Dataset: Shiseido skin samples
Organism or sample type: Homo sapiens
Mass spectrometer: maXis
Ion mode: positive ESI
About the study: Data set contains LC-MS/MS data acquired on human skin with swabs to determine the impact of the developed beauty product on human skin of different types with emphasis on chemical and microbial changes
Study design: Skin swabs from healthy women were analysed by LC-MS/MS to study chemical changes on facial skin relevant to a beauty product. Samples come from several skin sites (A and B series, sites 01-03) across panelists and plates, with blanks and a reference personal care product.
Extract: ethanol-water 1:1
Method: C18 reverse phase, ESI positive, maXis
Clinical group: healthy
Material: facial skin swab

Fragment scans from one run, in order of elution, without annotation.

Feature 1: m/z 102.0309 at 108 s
strong (>30%): 84.9558 88.0223
medium (5-30%): 88.1052

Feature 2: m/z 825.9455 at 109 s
strong (>30%): 245.8959 247.9521 248.9172 261.8992 363.9592 417.1723 433.9415 469.9229 510.8646 579.9385 581.9283 583.9144 679.8823 823.0909

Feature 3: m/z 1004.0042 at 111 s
strong (>30%): 943.9967
medium (5-30%): 157.0844 275.8594 351.8573 540.2325 602.8572 690.7217 730.7032 789.9901 835.1694 846.8340 944.1132 944.9954 945.0538

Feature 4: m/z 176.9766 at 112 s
strong (>30%): 124.9978 133.9785 176.9798
medium (5-30%): 91.0630 142.9816 159.9696 167.0140

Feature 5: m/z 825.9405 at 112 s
strong (>30%): 259.9679 263.9101 319.9205 337.8973 339.8983 409.0837 563.2943 612.6706 654.2399 682.7010 683.6260 728.2338 730.2672 823.0153

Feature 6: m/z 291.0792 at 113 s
strong (>30%): 123.0467 124.0505 139.0376 139.0699 147.0462 162.0616 170.9056 181.0555 205.1039 233.0813 249.0812 251.9094 260.9133 273.0773

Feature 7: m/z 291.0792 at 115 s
strong (>30%): 139.0365 291.0829
medium (5-30%): 101.0605 123.0419 124.0507 165.0547 166.0609 207.0675 214.9156 215.9001 231.0914 249.0882 268.9257 273.0746

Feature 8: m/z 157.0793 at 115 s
strong (>30%): 157.0824
medium (5-30%): 97.9880 102.9665 106.9597 130.9901 133.9752 142.9913

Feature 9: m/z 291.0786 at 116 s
strong (>30%): 123.0427 139.0378 291.0824
medium (5-30%): 95.0504 137.0216 151.0335 161.0476 165.0520 209.0624 210.8704 234.9403 273.0798 274.9037 276.9527

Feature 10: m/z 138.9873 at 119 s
strong (>30%): 84.9583 102.9701 120.9777 127.0434 138.9896
medium (5-30%): 116.9662 121.0383

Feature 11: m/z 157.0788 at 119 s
strong (>30%): 115.9703 139.9596

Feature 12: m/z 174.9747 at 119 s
strong (>30%): 109.1005 126.9537 130.9998 136.0802 138.9688 149.0362 157.9741 159.1020

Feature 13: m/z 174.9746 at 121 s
strong (>30%): 98.0606 103.0246 115.0437 125.0103 156.9703 157.1203
medium (5-30%): 158.0094

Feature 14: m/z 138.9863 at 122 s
strong (>30%): 84.9601 102.9677 120.9793 138.9896
medium (5-30%): 121.9801

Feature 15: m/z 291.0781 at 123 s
strong (>30%): 123.0424 139.0386 165.0539
medium (5-30%): 127.0388 135.1155 140.0387 148.0453 151.0470 207.0618 208.0656 221.1065 234.0058 274.0784 286.9256

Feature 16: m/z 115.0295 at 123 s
strong (>30%): 82.5355 84.0127

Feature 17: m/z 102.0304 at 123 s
strong (>30%): 88.0217
medium (5-30%): 79.0166 84.9693 97.2310
weak (<5%): 90.6304 97.1854 97.2792

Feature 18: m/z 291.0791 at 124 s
strong (>30%): 123.0420 139.0399
medium (5-30%): 123.0787 124.0441 147.0403 153.0556 165.0532 166.0541 189.0549 207.0681 219.0277 232.9401 273.0821
weak (<5%): 251.1644

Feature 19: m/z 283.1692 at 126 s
strong (>30%): 81.0718 89.0577 100.9792 119.0862 137.0567 177.1008 181.0609 191.1799 220.0921 245.8954 251.0876 260.9431 264.0020 281.1014

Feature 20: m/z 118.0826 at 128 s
strong (>30%): 118.0843
medium (5-30%): 113.9625 114.9518 116.5022

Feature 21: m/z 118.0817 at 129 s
strong (>30%): 118.0852
medium (5-30%): 76.0549 100.0247 113.9612

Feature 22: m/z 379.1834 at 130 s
strong (>30%): 199.1321 318.2280
medium (5-30%): 199.1741 237.0631 260.8637 291.0270 297.8647 310.6680 319.2241 320.2372 331.2194 361.1676 362.8842 362.9511

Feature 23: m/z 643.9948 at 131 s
strong (>30%): 137.0617 145.0313 256.0715 273.8657 371.8442 376.8247 452.5516 474.7755 475.4377 484.7957 489.1424 536.8643 626.7776 629.4147

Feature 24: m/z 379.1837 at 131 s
strong (>30%): 199.1335 318.2290
medium (5-30%): 137.0592 161.0391 192.0196 200.1402 237.0753 283.0101 297.8492 319.2269 332.8844 336.0669 339.2957 377.2102

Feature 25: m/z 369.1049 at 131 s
strong (>30%): 167.0649 185.0786 210.9410 227.0204 244.9535 256.0273 266.1008 279.3290 283.0459 288.9048 327.3759 331.3068 333.1348 339.2527

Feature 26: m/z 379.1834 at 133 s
strong (>30%): 199.1321 318.2271
medium (5-30%): 102.0652 242.1471 319.2329 335.0795 360.8808
weak (<5%): 200.1315 259.1667 297.8751 310.8799 359.9520 375.8882 377.3420

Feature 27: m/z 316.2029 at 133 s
strong (>30%): 102.0966 173.1283 179.0330 181.0541 194.0509 197.1017 209.0796 220.0681 227.0913 259.0693 281.0837 298.9170 299.1132 307.8926

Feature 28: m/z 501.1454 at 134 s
strong (>30%): 147.0392 165.0040 229.0730 232.0632 244.0541 333.0616 368.8786 370.1169 397.1919 498.1424 498.4850 498.9909
medium (5-30%): 387.2230 499.1863

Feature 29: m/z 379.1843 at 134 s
strong (>30%): 199.1361 318.2291
medium (5-30%): 152.0815 176.0875 230.9357 249.1734 273.8845 285.8614 291.0560 319.2234 329.8952 330.8771 332.0668 360.2504

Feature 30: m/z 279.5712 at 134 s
strong (>30%): 98.9738 153.0534 161.0361 167.0080 174.9727 195.0250 226.9492 259.9663 266.9513 268.0714
medium (5-30%): 235.0685 245.0778 262.9436 277.0750
